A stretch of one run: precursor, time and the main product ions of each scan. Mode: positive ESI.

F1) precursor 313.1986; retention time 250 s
{"peak_list": [[81.0688, 7], [84.0876, 13], [105.0655, 10], [136.0737, 7], [162.0226, 8], [163.0750, 7], [170.9807, 9], [172.0155, 10], [181.0778, 8], [199.0433, 8], [201.1006, 7], [203.0224, 10], [218.0559, 8], [219.1780, 8], [222.1564, 11], [227.0797, 14], [244.9635, 12], [251.1443, 12], [255.0705, 14], [261.2370, 8], [265.2167, 10], [269.0709, 9], [272.1576, 7], [281.1896, 7], [295.1000, 10], [303.8877, 9], [305.1358, 9], [313.1995, 100]]}

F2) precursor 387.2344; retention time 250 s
{"peak_list": [[82.0712, 10], [86.0948, 9], [94.0327, 8], [97.1002, 11], [120.0711, 11], [136.0752, 9], [202.0911, 10], [202.9072, 9], [206.0817, 15], [214.1798, 13], [246.0553, 9], [253.1256, 10], [256.1208, 9], [266.1921, 11], [273.1308, 10], [286.1039, 9], [292.1662, 9], [312.6729, 9], [313.0060, 10], [315.1876, 9], [318.6786, 12], [328.1516, 9], [344.0881, 12], [351.2030, 9], [363.1217, 10], [385.2122, 9], [385.2585, 17], [387.2348, 100]]}

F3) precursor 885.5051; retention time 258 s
{"peak_list": [[133.0881, 12], [141.0567, 10], [155.1136, 9], [169.0980, 10], [207.0912, 36], [319.1942, 9], [328.7927, 9], [343.1678, 26], [344.1754, 14], [388.1127, 10], [429.1979, 8], [429.2424, 47], [430.2426, 11], [452.2327, 12], [509.2603, 10], [518.3215, 10], [543.1190, 10], [595.3511, 12], [610.8310, 9], [631.3082, 9], [635.3289, 17], [714.2931, 11], [759.4083, 8], [761.4337, 17], [775.7361, 10], [883.3229, 10], [883.4884, 27], [885.5101, 100]]}

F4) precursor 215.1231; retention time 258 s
{"peak_list": [[84.0813, 19], [97.0697, 5], [111.1144, 5], [112.0756, 26], [131.9290, 9], [140.0567, 9], [149.9408, 6], [155.9740, 4], [165.0701, 15], [165.9842, 5], [166.0647, 10], [172.9530, 5], [177.0554, 4], [180.0878, 6], [191.0721, 14], [192.0809, 100], [193.0868, 21], [194.0879, 5], [194.1157, 7], [195.1461, 5], [197.1540, 6], [202.8108, 7], [203.1232, 16], [207.0920, 7], [213.1176, 6], [215.1225, 35]]}

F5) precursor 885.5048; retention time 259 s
{"peak_list": [[121.0630, 9], [150.1084, 8], [155.0844, 9], [173.1290, 12], [177.0620, 8], [177.0945, 8], [205.1117, 9], [207.0919, 26], [221.1195, 12], [265.1437, 8], [289.1793, 10], [300.1439, 8], [343.1656, 19], [344.1707, 10], [426.3033, 9], [429.2445, 33], [430.2238, 14], [508.2526, 8], [510.2560, 12], [595.3501, 9], [635.3408, 30], [731.8446, 8], [759.8893, 10], [760.4311, 32], [881.5036, 8], [883.3849, 8], [883.4935, 30], [885.5124, 100]]}

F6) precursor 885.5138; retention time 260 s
{"peak_list": [[107.0875, 12], [151.0745, 11], [157.1010, 10], [175.1095, 10], [207.0915, 25], [219.1368, 10], [308.1533, 10], [323.2046, 12], [325.8764, 13], [343.1660, 50], [377.2094, 10], [389.2349, 11], [429.2351, 31], [450.2451, 11], [518.3179, 11], [571.3299, 11], [635.3444, 47], [636.3471, 20], [660.1266, 11], [685.7053, 10], [758.4407, 14], [759.4455, 12], [760.4354, 17], [761.4312, 18], [881.4934, 12], [883.4155, 12], [883.5034, 52], [885.5138, 100]]}

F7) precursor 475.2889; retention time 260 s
{"peak_list": [[81.0692, 3], [86.0974, 4], [89.0593, 3], [123.0405, 4], [136.0921, 5], [146.0936, 4], [149.1317, 3], [171.1139, 3], [188.1372, 4], [194.1212, 4], [289.1255, 4], [357.1633, 4], [363.1366, 4], [372.2454, 4], [399.0117, 3], [421.1023, 4], [441.3047, 5], [447.1938, 5], [452.0388, 4], [457.2370, 4], [459.2822, 4], [472.1863, 4], [472.3402, 4], [472.9371, 4], [473.1795, 7], [473.2365, 6], [473.3135, 4], [475.2884, 100]]}

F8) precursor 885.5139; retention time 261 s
{"peak_list": [[160.8370, 11], [167.1061, 12], [180.1023, 10], [193.1056, 9], [203.0656, 11], [207.0898, 21], [211.1487, 10], [289.0441, 11], [343.1689, 25], [344.1630, 11], [419.7253, 12], [429.2326, 13], [443.2152, 14], [444.2241, 20], [501.2919, 10], [510.2694, 12], [561.2580, 10], [635.3491, 22], [636.3565, 13], [643.0725, 11], [730.3951, 10], [759.4123, 11], [759.4695, 11], [760.4250, 15], [837.6770, 9], [882.5037, 12], [883.4998, 65], [885.5106, 100]]}

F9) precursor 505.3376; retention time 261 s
{"peak_list": [[89.0611, 23], [90.9170, 9], [107.0753, 9], [108.0841, 11], [131.9930, 8], [147.1143, 13], [172.0764, 12], [180.1079, 9], [183.1370, 8], [191.0845, 8], [205.1572, 8], [235.0441, 10], [239.1498, 13], [246.1667, 8], [281.1026, 11], [296.1306, 13], [301.1377, 10], [350.1625, 12], [361.1601, 8], [384.7690, 9], [429.2627, 9], [436.2181, 9], [439.2867, 9], [502.2774, 10], [503.1855, 8], [503.2875, 9], [503.3247, 19], [505.3366, 100]]}

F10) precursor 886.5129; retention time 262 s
{"peak_list": [[83.0510, 15], [125.0565, 13], [151.0733, 14], [167.1036, 18], [169.0844, 11], [207.0955, 21], [233.1655, 12], [239.1483, 11], [265.1436, 15], [275.1708, 12], [343.1663, 29], [429.2339, 19], [502.2856, 12], [510.2599, 18], [511.2606, 11], [561.3028, 11], [597.8486, 11], [635.3364, 56], [636.3502, 17], [696.0771, 12], [758.4280, 17], [760.4215, 37], [761.3958, 12], [761.4409, 21], [768.2133, 13], [883.4919, 51], [884.4959, 53], [886.5078, 100]]}

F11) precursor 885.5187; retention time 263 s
{"peak_list": [[159.1140, 4], [207.1013, 5], [225.1382, 5], [281.1805, 5], [287.1809, 4], [343.1615, 20], [344.1728, 5], [396.7097, 4], [501.2872, 4], [503.2777, 4], [508.2485, 6], [509.2521, 5], [510.2620, 5], [511.2560, 5], [517.3210, 4], [523.9130, 4], [561.3459, 4], [569.3667, 4], [633.3253, 8], [635.3431, 10], [636.3459, 5], [686.4083, 4], [741.3162, 4], [760.4310, 16], [761.4290, 7], [882.4963, 4], [883.4954, 26], [885.5110, 100]]}

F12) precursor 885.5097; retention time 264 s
{"peak_list": [[157.1030, 9], [169.1044, 5], [169.8889, 5], [193.1254, 8], [196.1329, 5], [207.0962, 8], [215.1486, 7], [236.1346, 5], [294.1739, 6], [297.1846, 5], [331.1780, 6], [343.1612, 18], [344.1678, 12], [447.2513, 5], [457.2769, 5], [459.1382, 6], [469.2276, 21], [509.2554, 5], [510.2648, 9], [511.2650, 6], [635.3515, 18], [713.4235, 6], [760.4286, 22], [761.4289, 10], [881.4835, 6], [882.4797, 6], [883.4974, 34], [885.5145, 100]]}

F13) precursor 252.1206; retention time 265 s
{"peak_list": [[130.0938, 12], [152.0576, 23], [163.0555, 10], [165.0679, 19], [176.0699, 10], [177.0589, 21], [178.0751, 13], [179.0846, 16], [180.0805, 34], [181.0804, 17], [190.0642, 35], [191.0699, 12], [192.0805, 100], [193.0884, 17], [194.0716, 14], [197.0467, 17], [204.0516, 18], [205.0757, 19], [206.0840, 19], [207.0941, 79], [222.0589, 11], [235.0988, 60], [237.0839, 10], [238.1049, 41], [239.0948, 32], [240.1019, 23], [242.1052, 14], [246.0807, 12]]}

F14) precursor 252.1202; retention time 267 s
{"peak_list": [[84.0794, 27], [111.1097, 15], [121.0897, 19], [126.0839, 12], [158.0480, 21], [165.0662, 21], [177.0546, 12], [178.0597, 32], [180.0867, 23], [189.0638, 13], [190.0644, 21], [192.0818, 100], [193.0753, 14], [198.0559, 12], [204.0775, 16], [206.0984, 16], [207.0908, 29], [211.0481, 12], [222.0988, 19], [231.0978, 13], [235.1002, 88], [236.1021, 13], [238.0576, 12], [238.1054, 46], [239.0853, 33], [242.1043, 16], [242.8885, 19], [250.0900, 13]]}

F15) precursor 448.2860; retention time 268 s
{"peak_list": [[84.0807, 36], [168.1377, 59], [169.1419, 6], [180.0812, 9], [190.0642, 4], [196.1328, 100], [197.1358, 10], [207.0910, 27], [208.0947, 5], [235.0974, 69], [236.1002, 13], [252.1247, 37], [253.1261, 7], [291.1524, 4]]}

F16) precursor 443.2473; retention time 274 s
{"peak_list": [[121.1115, 16], [126.0869, 18], [129.0529, 17], [135.0492, 13], [143.0910, 14], [147.0833, 12], [166.0913, 15], [171.0814, 15], [181.1003, 20], [188.0714, 12], [205.0687, 16], [207.0926, 68], [208.0961, 20], [211.1488, 13], [231.1030, 11], [241.1236, 15], [247.1208, 14], [267.1730, 12], [288.1464, 12], [307.1716, 14], [354.7279, 13], [361.2224, 13], [407.2159, 24], [408.2174, 19], [418.2347, 15], [425.2782, 13], [441.3005, 14], [443.2429, 100]]}

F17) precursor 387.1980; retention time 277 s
{"peak_list": [[85.0652, 8], [101.1033, 9], [110.0671, 9], [126.0923, 8], [128.0641, 8], [129.0700, 8], [132.0449, 8], [147.0778, 12], [165.0974, 16], [171.0828, 9], [173.0963, 14], [187.1111, 10], [188.1086, 10], [193.1046, 9], [201.1003, 8], [215.1693, 8], [227.0933, 10], [238.1776, 8], [243.1732, 8], [287.1782, 10], [297.2299, 10], [321.0159, 12], [341.1901, 19], [343.2019, 10], [367.2267, 15], [385.1451, 14], [385.2494, 21], [387.1980, 100]]}

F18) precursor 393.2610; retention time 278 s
{"peak_list": [[86.0982, 10], [96.0462, 11], [97.1025, 14], [133.0651, 6], [133.1048, 9], [136.0616, 7], [137.0792, 7], [171.1203, 8], [182.0303, 9], [195.1323, 8], [198.1325, 11], [199.1108, 8], [205.0989, 9], [213.1660, 9], [219.1347, 6], [228.2027, 7], [245.1637, 10], [290.8916, 6], [298.0663, 9], [327.1836, 11], [331.2281, 7], [370.2072, 6], [376.1033, 9], [376.1888, 6], [382.1950, 6], [383.2138, 7], [383.8388, 8], [393.2611, 100]]}

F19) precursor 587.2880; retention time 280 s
{"peak_list": [[86.0993, 7], [87.0454, 9], [89.0584, 14], [97.0987, 7], [103.0327, 8], [124.0821, 11], [133.0859, 36], [155.1008, 7], [166.0840, 10], [168.1027, 11], [175.0951, 14], [189.7737, 10], [212.1303, 17], [241.1008, 8], [256.1228, 7], [298.9419, 8], [299.1390, 89], [300.1461, 8], [301.1557, 11], [332.1763, 9], [463.2033, 7], [489.1169, 8], [567.2993, 8], [579.1813, 11], [583.8271, 10], [584.2635, 8], [585.2776, 28], [587.2910, 100]]}

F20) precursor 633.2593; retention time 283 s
{"peak_list": [[89.0603, 21], [133.0901, 13], [160.1516, 10], [166.0891, 9], [171.1417, 13], [215.0958, 16], [223.1182, 16], [255.1093, 9], [266.1710, 14], [271.1417, 19], [299.1407, 35], [300.1418, 34], [301.1593, 44], [307.1718, 9], [319.2350, 10], [327.2445, 10], [333.1906, 10], [427.1502, 10], [429.1734, 15], [469.2640, 12], [532.1652, 10], [533.2012, 10], [538.3337, 10], [593.3264, 16], [622.3502, 17], [630.4393, 9], [631.3700, 24], [633.2614, 100]]}

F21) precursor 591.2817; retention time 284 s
{"peak_list": [[117.0624, 14], [120.0816, 25], [133.0859, 25], [136.0779, 18], [146.0596, 64], [149.1368, 14], [180.1353, 23], [182.0806, 16], [194.0961, 14], [197.0989, 15], [197.1587, 13], [202.9023, 15], [203.0796, 100], [208.1315, 43], [223.0756, 31], [236.1073, 25], [282.1119, 26], [293.1319, 14], [300.1458, 43], [327.1364, 27], [339.1324, 28], [353.1873, 20], [384.1605, 90], [393.8063, 13], [588.2876, 39], [588.3564, 16], [589.3297, 18], [591.2827, 81]]}

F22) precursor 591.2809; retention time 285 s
{"peak_list": [[133.0869, 7], [146.0605, 38], [147.0621, 10], [180.1054, 8], [180.1381, 8], [193.1057, 9], [203.0820, 33], [208.1346, 23], [227.1263, 7], [236.1053, 14], [239.1012, 13], [264.0968, 14], [282.1137, 15], [283.1165, 8], [299.1418, 9], [327.1295, 12], [327.2108, 11], [339.1302, 20], [353.1828, 8], [384.1583, 76], [385.1553, 12], [410.2073, 16], [429.2444, 9], [588.2968, 11], [589.2782, 9], [589.3247, 13], [589.3569, 13], [591.2881, 100]]}

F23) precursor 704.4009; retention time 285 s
{"peak_list": [[87.0467, 13], [89.0552, 10], [119.0885, 13], [129.0697, 18], [130.1056, 14], [131.0845, 16], [133.0848, 16], [146.0579, 14], [177.0166, 11], [199.1258, 13], [221.1465, 19], [228.1052, 17], [258.0031, 14], [290.1486, 21], [295.6958, 11], [300.0887, 11], [323.8195, 11], [415.2714, 10], [455.2320, 17], [456.2303, 12], [458.1751, 11], [480.8093, 11], [580.8851, 13], [619.0206, 11], [701.4026, 68], [701.9324, 10], [702.3918, 43], [704.3987, 100]]}

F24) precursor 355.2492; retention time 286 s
{"peak_list": [[91.0541, 67], [95.0505, 58], [98.9853, 79], [129.0711, 49], [142.0497, 74], [142.0804, 60], [147.1200, 79], [151.1485, 58], [159.0216, 60], [161.0960, 63], [170.0844, 86], [179.0950, 63], [191.1391, 81], [193.1239, 65], [202.9582, 49], [210.0729, 56], [212.1150, 56], [219.1442, 100], [228.2284, 63], [239.1259, 49], [241.0938, 74], [249.2329, 93], [297.0747, 60], [305.8173, 63], [317.2490, 53], [335.2744, 84], [336.1920, 56], [338.1931, 51]]}

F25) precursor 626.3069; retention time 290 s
{"peak_list": [[89.0605, 5], [245.9344, 9], [267.9438, 4], [271.1417, 5], [299.2594, 5], [331.9592, 5], [344.1707, 4], [345.1803, 15], [346.1798, 4], [407.0962, 7], [409.0906, 6], [470.2643, 17], [471.2611, 5], [476.9947, 4], [478.9836, 6], [532.1762, 8], [534.1627, 5], [541.0036, 5], [591.3156, 5], [595.3470, 24], [596.3504, 12], [622.0331, 7], [623.0332, 100], [624.0347, 29]]}

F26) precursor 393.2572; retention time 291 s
{"peak_list": [[89.0611, 9], [113.0944, 15], [119.0807, 10], [169.1746, 19], [209.1328, 9], [231.0626, 9], [233.0659, 8], [235.1182, 8], [241.0740, 11], [243.1424, 7], [257.1234, 8], [264.0668, 11], [272.9198, 8], [307.8543, 11], [315.2053, 12], [318.2410, 7], [347.2247, 7], [349.0092, 9], [349.2216, 8], [350.9938, 8], [357.2448, 8], [371.0143, 8], [375.2516, 12], [376.1725, 8], [379.3251, 13], [391.1964, 8], [391.2399, 13], [393.2627, 100]]}

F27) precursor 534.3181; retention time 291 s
{"peak_list": [[149.1293, 6], [155.0662, 6], [175.0958, 6], [177.1130, 12], [179.0999, 6], [180.0844, 7], [207.0894, 6], [251.1520, 7], [261.1325, 7], [262.2643, 7], [271.1716, 6], [301.2512, 7], [306.7791, 9], [362.3060, 100], [363.3062, 31], [364.3366, 6], [375.2340, 6], [415.3767, 6], [455.2412, 6], [468.2647, 7], [477.3363, 6], [493.0277, 6], [531.2502, 6], [531.3211, 9], [531.3696, 9], [532.2862, 8], [532.3678, 10], [534.3186, 60]]}

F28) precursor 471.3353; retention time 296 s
{"peak_list": [[133.0860, 5], [171.1375, 100], [172.1410, 9], [453.3049, 20], [454.3138, 6], [471.3335, 4]]}

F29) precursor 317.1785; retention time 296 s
{"peak_list": [[83.0867, 52], [102.0895, 59], [107.0478, 36], [109.1020, 89], [116.0638, 43], [121.0626, 43], [125.0566, 46], [129.1024, 56], [133.1022, 87], [135.0739, 51], [146.1064, 33], [151.1516, 44], [169.1213, 29], [179.0723, 100], [181.0937, 51], [184.0775, 31], [217.1591, 33], [233.1543, 34], [240.1103, 59], [256.2579, 56], [257.1194, 51], [268.0543, 54], [281.2259, 38], [281.2589, 70], [298.2377, 66], [306.1320, 39], [307.6827, 43], [315.0898, 31]]}

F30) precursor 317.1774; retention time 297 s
{"peak_list": [[83.0876, 25], [86.0951, 80], [102.0944, 25], [119.0894, 67], [123.1159, 35], [133.0677, 26], [149.1202, 32], [150.1158, 28], [159.1123, 27], [163.0703, 24], [172.0953, 27], [179.0403, 26], [179.0724, 37], [180.0719, 37], [181.0636, 25], [183.0793, 47], [213.1289, 26], [218.1603, 33], [219.1026, 58], [221.0729, 45], [225.0446, 31], [254.2536, 37], [254.9131, 27], [256.2604, 100], [298.2184, 27], [301.2227, 26], [307.1377, 41], [315.0839, 41]]}

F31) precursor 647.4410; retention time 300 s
{"peak_list": [[89.0598, 9], [133.0854, 12], [171.1374, 100], [172.1408, 11], [629.4085, 13], [630.4195, 5], [647.4398, 20]]}

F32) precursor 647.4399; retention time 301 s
{"peak_list": [[87.0446, 4], [171.1389, 100], [172.1407, 5], [177.1084, 5], [215.1607, 5], [299.1387, 4], [629.4070, 9], [644.0148, 6], [645.3367, 5], [645.4124, 5], [647.4386, 21]]}

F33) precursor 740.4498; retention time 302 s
{"peak_list": [[89.0592, 9], [118.0956, 7], [124.0776, 4], [131.0846, 5], [171.1325, 4], [172.1358, 6], [178.1135, 5], [243.1839, 5], [265.2511, 5], [272.2576, 8], [292.1849, 5], [332.2668, 5], [371.6526, 5], [399.1906, 5], [415.6602, 5], [448.7719, 4], [485.3111, 4], [517.3229, 6], [568.9200, 6], [569.2991, 4], [595.3236, 8], [639.3760, 5], [681.3853, 5], [691.2799, 4], [737.4799, 5], [738.4473, 5], [738.4932, 6], [740.4437, 100]]}

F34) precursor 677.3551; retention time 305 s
{"peak_list": [[86.0973, 6], [107.0882, 12], [145.1526, 6], [146.0605, 22], [165.0523, 9], [171.1050, 8], [177.1164, 11], [222.1851, 15], [223.0757, 6], [230.2574, 6], [236.1000, 10], [247.1073, 14], [250.1778, 12], [282.1109, 14], [308.2302, 7], [343.1333, 8], [351.0657, 8], [357.1425, 10], [376.2330, 6], [428.1786, 100], [429.1839, 21], [430.1876, 15], [509.2586, 11], [511.2953, 6], [532.3166, 6], [652.3012, 7], [674.9379, 6], [677.3538, 44]]}

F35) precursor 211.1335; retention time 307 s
{"peak_list": [[123.0400, 7], [123.0822, 7], [136.0752, 6], [141.0484, 8], [147.1288, 8], [168.0752, 14], [188.1065, 9], [195.1213, 23], [211.1318, 100]]}

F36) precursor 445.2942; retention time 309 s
{"peak_list": [[85.0673, 10], [108.8616, 13], [113.0948, 20], [126.0934, 21], [133.0692, 12], [147.1145, 15], [168.1376, 18], [173.0962, 13], [177.1214, 10], [192.0721, 15], [195.1219, 11], [221.1012, 22], [267.1728, 100], [283.1963, 13], [285.1852, 32], [287.1348, 11], [341.1196, 13], [344.1913, 10], [354.2519, 10], [369.2316, 14], [398.1816, 10], [399.3014, 10], [426.1412, 26], [427.2852, 53], [428.2317, 10], [438.1270, 13], [443.2461, 11], [445.2908, 61]]}

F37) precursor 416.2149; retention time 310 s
{"peak_list": [[119.0857, 100], [120.0886, 13], [135.0796, 13]]}

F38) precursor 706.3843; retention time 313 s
{"peak_list": [[125.0751, 6], [129.1020, 9], [146.0592, 20], [177.1097, 8], [182.0796, 9], [224.2063, 6], [252.1961, 17], [274.1174, 11], [282.1160, 8], [288.2499, 6], [289.1818, 7], [289.2612, 13], [290.2694, 7], [292.1293, 19], [293.1115, 15], [309.1673, 6], [310.1394, 6], [310.1732, 14], [336.1149, 8], [336.1547, 8], [357.1402, 8], [381.1479, 7], [405.1588, 14], [455.1424, 6], [455.1945, 100], [456.1999, 27], [457.2102, 8], [704.4196, 8]]}

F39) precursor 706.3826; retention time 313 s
{"peak_list": [[146.0612, 20], [147.0828, 9], [161.0967, 7], [165.0505, 10], [177.1119, 7], [191.1042, 8], [224.2016, 10], [230.0214, 9], [252.1981, 9], [273.0873, 7], [273.1095, 8], [274.1217, 12], [289.2522, 9], [292.0437, 7], [292.1287, 8], [310.1447, 8], [310.1797, 18], [336.1550, 10], [357.1488, 12], [407.1599, 7], [455.1924, 100], [456.1948, 8], [456.2306, 12], [457.2054, 12], [473.2086, 8], [542.2347, 8], [645.8016, 8], [703.4130, 8]]}

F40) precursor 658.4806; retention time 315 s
{"peak_list": [[87.0425, 7], [89.0618, 7], [111.0757, 6], [115.0764, 9], [117.0915, 100], [118.0975, 7], [133.0856, 8], [151.1167, 5], [173.1150, 7], [175.1331, 72], [176.1372, 10], [177.1163, 6], [183.1597, 5], [189.1272, 5], [199.9572, 5], [233.1774, 32], [254.1445, 8], [291.2177, 14], [292.2184, 13], [309.2168, 5], [318.2012, 6], [349.2578, 7], [408.2991, 6], [486.8026, 6], [488.4997, 6], [569.2610, 5], [656.0444, 5], [658.4792, 5]]}

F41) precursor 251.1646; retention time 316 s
{"peak_list": [[84.0851, 6], [141.0715, 4], [167.0973, 6], [191.1397, 6], [195.1016, 27], [196.1122, 6], [203.0891, 9], [211.8976, 6], [217.8857, 5], [219.8689, 6], [246.9287, 8], [251.1622, 100]]}

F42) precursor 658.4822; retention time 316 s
{"peak_list": [[77.0588, 6], [87.0458, 7], [99.0816, 10], [115.0750, 7], [117.0908, 100], [118.0950, 6], [157.1184, 6], [167.0928, 5], [174.1390, 4], [175.1329, 63], [176.1372, 15], [233.1719, 26], [234.1804, 6], [251.1837, 8], [265.1635, 4], [291.2143, 10], [309.2338, 6], [318.8468, 4], [335.1602, 5], [348.1613, 4], [349.2599, 11], [373.1919, 4], [407.2984, 10], [616.9128, 4], [655.3113, 5]]}

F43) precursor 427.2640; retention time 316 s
{"peak_list": [[165.0674, 6], [180.0772, 4], [203.1857, 6], [205.0792, 5], [206.0841, 6], [207.0910, 15], [216.0613, 7], [254.2540, 8], [283.8218, 4], [285.2416, 100], [286.2469, 17], [353.2739, 4], [365.2136, 15], [386.2208, 5], [408.2475, 11], [409.2506, 4]]}

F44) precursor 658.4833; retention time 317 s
{"peak_list": [[76.8715, 5], [97.0280, 4], [99.0797, 9], [115.0765, 6], [117.0909, 100], [119.0861, 4], [133.0863, 7], [145.0989, 4], [171.0078, 5], [173.0988, 5], [175.1338, 53], [176.1356, 7], [233.1794, 27], [234.1752, 10], [253.0182, 5], [291.2129, 8], [293.2097, 5], [309.2281, 7], [349.2560, 7], [350.2759, 4], [364.2083, 6], [372.1185, 4], [407.0397, 5], [407.3056, 6], [463.3020, 6], [559.8273, 6], [633.4858, 4], [655.3253, 13]]}

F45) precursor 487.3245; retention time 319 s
{"peak_list": [[107.0838, 5], [116.0742, 5], [128.8436, 9], [149.0910, 7], [167.1273, 6], [177.1605, 5], [199.1654, 5], [243.1568, 5], [253.1596, 5], [264.2395, 6], [290.0821, 5], [294.7192, 6], [312.2638, 9], [313.2629, 5], [337.0527, 6], [337.2352, 8], [379.2204, 6], [400.6798, 5], [420.1855, 5], [421.1385, 6], [426.1395, 17], [437.1933, 6], [444.1469, 13], [449.1539, 7], [463.0832, 6], [465.1919, 6], [466.2028, 5], [487.3229, 100]]}

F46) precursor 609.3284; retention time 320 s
{"peak_list": [[118.0675, 16], [124.0840, 12], [134.0928, 9], [143.0716, 10], [146.0591, 100], [155.0114, 30], [168.0635, 9], [182.0800, 13], [197.1020, 9], [198.1884, 14], [203.0842, 40], [207.0822, 10], [219.0772, 29], [221.2040, 11], [225.1007, 12], [226.1745, 20], [253.2157, 11], [265.0876, 9], [328.1408, 17], [335.2266, 10], [345.2480, 10], [350.1941, 10], [362.1058, 9], [384.1557, 47], [385.1509, 19], [428.2513, 19], [472.3231, 11], [609.3251, 89]]}

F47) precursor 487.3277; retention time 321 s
{"peak_list": [[80.0545, 8], [133.0853, 10], [139.1115, 8], [162.1373, 8], [207.0971, 10], [209.1547, 8], [247.1712, 9], [283.1956, 9], [299.2485, 9], [309.2337, 8], [312.2639, 23], [313.2711, 14], [317.3383, 10], [339.2803, 8], [419.1754, 19], [421.1360, 9], [423.3209, 12], [426.1260, 9], [437.1894, 19], [439.1886, 10], [441.3492, 14], [444.1452, 9], [448.2966, 9], [449.1521, 9], [461.2021, 10], [469.3214, 12], [485.3306, 13], [487.3232, 100]]}

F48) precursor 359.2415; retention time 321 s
{"peak_list": [[121.0657, 26], [148.0815, 8], [155.0867, 9], [161.0938, 10], [161.1306, 10], [164.1510, 13], [173.0945, 10], [183.0998, 9], [187.1376, 8], [205.1623, 9], [211.1057, 14], [211.1484, 16], [223.1500, 9], [235.1761, 16], [297.2137, 14], [317.7334, 12], [322.2220, 10], [327.7000, 10], [339.2275, 14], [341.1902, 8], [341.2383, 10], [341.9041, 10], [344.2999, 10], [357.0063, 13], [357.1480, 97], [357.2516, 20], [357.2801, 31], [359.2411, 100]]}

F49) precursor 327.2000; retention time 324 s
{"peak_list": [[84.0506, 13], [85.0994, 14], [91.0525, 12], [99.0489, 15], [116.0649, 12], [123.0797, 12], [123.1113, 21], [130.0798, 11], [132.0920, 13], [144.0798, 16], [148.0868, 16], [159.0119, 25], [177.1601, 25], [178.1267, 14], [185.0280, 19], [190.1331, 20], [199.0369, 12], [213.0432, 14], [214.1396, 13], [221.1204, 14], [228.1796, 15], [268.2235, 16], [309.1836, 16], [310.1953, 12], [311.2369, 27], [325.2401, 16], [325.2693, 12], [327.2022, 100]]}

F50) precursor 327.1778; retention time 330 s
{"peak_list": [[80.0578, 8], [107.0862, 7], [109.0993, 8], [110.0647, 7], [117.0737, 8], [118.9716, 12], [121.1021, 8], [123.1158, 7], [154.1229, 11], [155.0041, 12], [170.1088, 7], [179.0924, 10], [185.0285, 13], [191.0616, 7], [198.1265, 10], [200.1412, 13], [204.1353, 7], [214.1587, 8], [233.1935, 7], [242.0915, 6], [244.1686, 6], [265.2112, 7], [307.1985, 8], [310.3114, 15], [316.1912, 9], [321.0677, 8], [325.2367, 9], [327.1809, 100]]}

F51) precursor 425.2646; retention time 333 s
{"peak_list": [[117.0934, 14], [143.0776, 9], [149.0970, 14], [149.1292, 7], [157.1079, 10], [165.1231, 7], [173.1377, 7], [176.1533, 8], [181.1025, 8], [185.0220, 11], [185.1949, 7], [207.1017, 8], [219.1310, 13], [250.1283, 7], [266.1689, 12], [269.1267, 10], [275.1519, 11], [281.2457, 7], [283.1768, 10], [291.2003, 16], [401.1613, 13], [407.2614, 9], [409.6619, 10], [412.2151, 10], [419.1566, 8], [422.1813, 9], [423.2722, 9], [425.2635, 100]]}

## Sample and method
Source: Homo sapiens
MS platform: maXis impact HD
Preparation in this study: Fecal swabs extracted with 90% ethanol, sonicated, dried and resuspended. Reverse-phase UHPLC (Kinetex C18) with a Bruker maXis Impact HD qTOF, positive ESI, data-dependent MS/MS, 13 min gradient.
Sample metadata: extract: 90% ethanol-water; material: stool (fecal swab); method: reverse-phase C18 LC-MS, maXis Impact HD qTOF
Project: American Gut Phase 1 - Metabolomics
Repository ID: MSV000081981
